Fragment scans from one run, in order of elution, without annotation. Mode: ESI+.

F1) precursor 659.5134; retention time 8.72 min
mz           Relative
=========================
534.485      100
516.474      93
262.237      82
535.491      43
517.476      36
657.432      35
296.244      20
263.239      16
325.201      9
486.461      8
536.491      8
498.463      8
350.295      8
292.248      7
518.481      7
369.194      6
245.208      6
278.234      6
297.249      6
126.002      4
487.466      4
341.200      4

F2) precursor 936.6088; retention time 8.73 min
mz           Relative
=========================
936.608      100
793.491      3
794.489      2
767.471      1
566.545      1
518.493      1
768.476      1
567.550      1
818.497      1
879.593      1
743.469      1

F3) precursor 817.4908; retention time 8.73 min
mz           Relative
=========================
817.491      100
515.258      15
543.290      12
516.262      5
544.292      4
184.051      4
243.065      2
603.495      1
763.512      1
517.267      1
185.053      1
545.291      1
361.262      1
815.539      1
91.018       1
798.589      1
635.523      1
145.074      1
147.089      1
359.246      1
127.009      1
364.201      1

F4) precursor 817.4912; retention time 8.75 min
mz           Relative
=========================
817.490      100
543.290      18
515.259      14
184.050      13
516.261      7
544.298      4
763.526      3
815.544      2
361.266      2
603.497      2
474.161      2
798.590      2
243.066      2
814.631      2
517.274      2
545.291      1
635.521      1
325.199      1
359.249      1
185.053      1
604.505      1
236.104      1

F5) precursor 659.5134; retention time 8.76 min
mz           Relative
=========================
534.485      100
516.474      92
262.237      73
535.489      44
517.476      33
657.436      22
296.244      20
263.239      14
486.463      7
245.209      7
498.462      6
536.490      6
350.294      6
292.250      5
369.193      5
274.238      5
278.230      5
297.246      4
641.501      4
518.485      4
341.196      4
357.195      3

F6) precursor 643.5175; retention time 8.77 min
mz           Relative
=========================
500.479      100
518.489      93
262.236      72
519.494      47
501.482      41
520.504      39
502.494      35
264.251      28
280.249      28
522.520      16
641.414      14
263.240      14
503.497      13
516.478      12
640.517      11
521.508      10
341.198      10
641.520      8
325.202      8
95.052       7
119.054      7
83.050       6

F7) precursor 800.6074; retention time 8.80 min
mz           Relative
=========================
800.607      100
184.050      23
104.074      17
132.073      8
185.054      2
178.084      2
472.358      1
105.078      1
797.628      1
86.062       1
798.629      1
495.306      1
544.365      1
738.560      1
490.380      1
798.539      1
737.549      1
614.564      1
427.205      1
186.058      1
133.078      1

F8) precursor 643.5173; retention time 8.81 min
mz           Relative
=========================
500.479      100
518.490      97
262.237      66
501.483      42
280.249      40
519.493      40
502.493      30
520.503      28
264.252      18
522.518      18
641.422      14
341.196      10
281.252      10
503.496      8
263.240      8
256.245      7
643.510      7
640.516      7
521.510      6
325.203      6
95.051       6
334.300      5

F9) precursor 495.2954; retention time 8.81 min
mz           Relative
=========================
495.294      100
242.175      15
307.107      6
184.868      6
90.944       5
193.064      5
325.207      4
492.374      4
181.099      4
158.071      4
313.248      3
184.049      3

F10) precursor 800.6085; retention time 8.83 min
mz           Relative
=========================
800.608      100
184.050      21
104.074      18
132.073      7
178.083      2
797.650      1
798.646      1
185.053      1
105.078      1
472.355      1
357.192      1
86.061       1
738.557      1
545.356      1
797.595      1

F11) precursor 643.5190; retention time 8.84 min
mz           Relative
=========================
500.479      100
518.491      95
262.237      69
519.492      39
501.481      36
280.247      29
520.504      23
502.490      23
264.252      18
522.520      12
263.240      11
341.199      10
641.413      8
281.251      7
516.474      5
521.512      5
643.513      5
625.508      5
640.516      5
334.298      4
119.057      4
325.198      4

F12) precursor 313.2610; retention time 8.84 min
mz           Relative
=========================
95.051       100
145.073      74
159.055      47
105.037      46
119.053      42
159.093      41
147.050      39
313.264      35
156.070      34
121.071      34
173.069      32
135.089      30
187.092      29
175.093      28
81.032       27
161.068      27
238.860      25
109.068      25
115.023      25
227.165      24
169.078      24
184.865      23

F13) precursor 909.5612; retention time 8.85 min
mz           Relative
=========================
909.560      100
659.360      5
653.315      4
104.075      2
259.153      2
660.370      2
654.324      1
851.560      1
747.508      1
907.776      1
572.391      1
184.052      1
207.976      1
313.259      1
906.814      1
132.074      1
283.003      1
497.304      1
748.518      1
852.560      1
853.564      1
661.368      1

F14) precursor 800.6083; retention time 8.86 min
mz           Relative
=========================
800.608      100
184.051      22
104.075      16
132.074      7
797.638      2
798.639      1
178.084      1
185.053      1
333.233      1
472.359      1
738.551      1
187.125      1
186.057      1
86.062       1
544.356      1
733.466      1
173.109      1
133.076      1
105.077      1
359.252      1
473.359      1
159.090      1

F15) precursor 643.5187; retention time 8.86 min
mz           Relative
=========================
500.480      100
518.490      100
262.237      65
519.494      35
501.484      35
280.249      33
520.503      21
502.491      16
341.196      11
263.239      11
264.251      10
522.521      7
334.299      7
256.246      6
281.253      5
641.423      5
521.508      4
643.521      4
95.051       4
109.070      4
126.002      4
325.204      4

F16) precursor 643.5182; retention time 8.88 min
mz           Relative
=========================
518.490      100
500.479      97
262.237      66
501.482      42
519.493      41
280.249      26
263.239      15
520.499      11
502.489      11
281.252      6
264.250      5
625.508      4
256.247      4
334.299      4
522.521      4
95.051       4
245.209      3
109.069      3
119.056      3
626.507      3
641.423      3
133.072      3

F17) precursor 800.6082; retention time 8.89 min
mz           Relative
=========================
800.608      100
184.051      17
104.074      16
333.231      7
132.073      7
334.234      2
161.108      2
178.085      2
359.247      2
133.075      2
119.055      2
797.637      1
544.362      1
175.123      1
285.206      1
159.091      1
635.468      1
145.074      1
95.051       1
798.607      1
267.194      1
171.091      1

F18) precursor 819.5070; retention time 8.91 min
mz           Relative
=========================
819.507      100
816.603      32
817.604      23
517.274      17
798.591      15
543.290      10
799.593      8
184.051      7
104.074      6
518.277      5
763.517      3
132.073      3
687.486      3
800.597      2
544.298      2
817.500      2
283.002      2
556.465      2
333.231      2
688.490      2
637.543      1
519.274      1

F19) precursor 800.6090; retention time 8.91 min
mz           Relative
=========================
800.607      100
104.074      17
184.050      17
132.073      7
178.083      1
544.357      1
472.362      1
797.635      1
333.231      1
185.056      1
133.078      1
798.603      1
473.366      1
798.540      1
186.053      1
486.347      1
105.079      1

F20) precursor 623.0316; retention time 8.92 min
mz           Relative
=========================
623.031      100
540.004      85
477.985      34
558.014      28
393.963      18
475.986      17
455.982      15
415.966      12
413.969      12
262.236      10
541.005      10
331.942      7
457.978      5
351.948      5
289.931      5
500.476      5
478.982      4
280.248      4
269.922      4

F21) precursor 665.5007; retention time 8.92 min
mz           Relative
=========================
665.500      100
558.484      89
540.472      89
147.987      88
559.488      38
541.475      33
538.517      18
357.096      15
129.974      15
329.101      14
389.125      9
560.491      8
539.520      6
300.276      6
542.481      4
101.938      4
390.128      4
663.455      3
148.989      3
518.493      3
501.483      3
500.479      2

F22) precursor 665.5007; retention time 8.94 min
mz           Relative
=========================
665.501      100
558.485      98
540.472      90
147.987      85
541.476      39
559.486      36
538.517      16
129.973      14
560.491      7
329.102      6
300.275      6
539.519      5
542.484      5
500.479      4
357.099      4
389.125      4
262.237      3
663.456      2
282.266      2
101.938      2
280.251      2
148.988      2

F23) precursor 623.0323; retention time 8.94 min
mz           Relative
=========================
623.031      100
540.003      78
477.985      33
558.015      31
475.988      18
393.962      15
262.236      12
415.966      11
455.982      11
413.969      10
541.008      8
331.941      8
457.978      5
351.950      5
289.929      5
500.476      4

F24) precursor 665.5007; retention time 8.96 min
mz           Relative
=========================
665.500      100
558.484      93
540.473      92
147.987      83
559.488      35
541.477      33
538.517      16
129.973      13
560.487      8
539.522      5
542.479      5
300.276      4
663.461      3
500.482      3
148.989      3
262.239      2

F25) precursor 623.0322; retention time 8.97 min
mz           Relative
=========================
623.032      100
540.003      82
477.984      29
558.015      24
262.237      20
475.990      18
393.962      16
415.965      13
413.970      13
455.982      13
541.007      8
331.941      8
207.153      6
289.929      6
500.478      5
373.956      5
457.978      5
351.950      4
165.139      4
84.993       4

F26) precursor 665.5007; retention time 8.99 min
mz           Relative
=========================
665.500      100
540.473      100
558.484      99
147.986      91
541.475      39
559.487      37
538.518      18
129.973      16
539.520      7
560.488      6
542.480      5
300.277      5
101.938      3
148.990      3
500.480      2
262.240      2
165.999      2
518.491      2

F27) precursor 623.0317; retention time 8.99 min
mz           Relative
=========================
623.031      100
540.003      80
477.985      29
558.013      24
393.962      16
262.237      16
455.982      15
475.987      14
415.964      10
413.969      9
541.008      9
331.943      8
351.950      7
207.154      6
500.478      6
165.139      5
457.976      5
84.993       4
353.944      4
289.933      4
333.937      4

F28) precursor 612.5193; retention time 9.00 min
mz           Relative
=========================
612.518      100
297.192      26
610.503      20
84.993       19
295.176      11
195.152      6
298.195      6
177.141      6
257.230      5
95.052       4
193.136      4
144.075      3
239.221      3
109.069      3
296.180      3
97.066       2
356.273      2
196.157      2
240.222      1
151.121      1
165.138      1
359.209      1

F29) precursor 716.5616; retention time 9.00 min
mz           Relative
=========================
184.051      100
262.237      88
516.474      21
263.241      18
534.486      16
280.248      9
250.236      9
517.480      7
272.242      7
185.053      6
696.541      6
716.559      6
535.487      5
518.488      5
245.207      5
504.473      4
233.206      4
519.491      3
713.477      2
697.543      2
264.248      2
505.475      2

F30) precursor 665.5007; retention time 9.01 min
mz           Relative
=========================
540.473      100
558.484      98
665.500      97
147.987      93
559.487      37
541.475      34
538.518      19
129.973      17
539.519      7
542.477      7
300.277      6
560.491      6
500.475      4
647.494      3
165.999      2
101.938      2
501.485      2

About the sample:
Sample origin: Sarcophyton glaucum
Instrument: maXis
Sample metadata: genotype: clade F; extract: dichloromethane-methanol (1:1); material: soft coral tissue, dried; latitude and longitude as deposited: 7.08 N, 134.26 E; method: C18 reverse phase, ESI positive, maXis
Project: Sarcophyton coral samples from Palau
Accession: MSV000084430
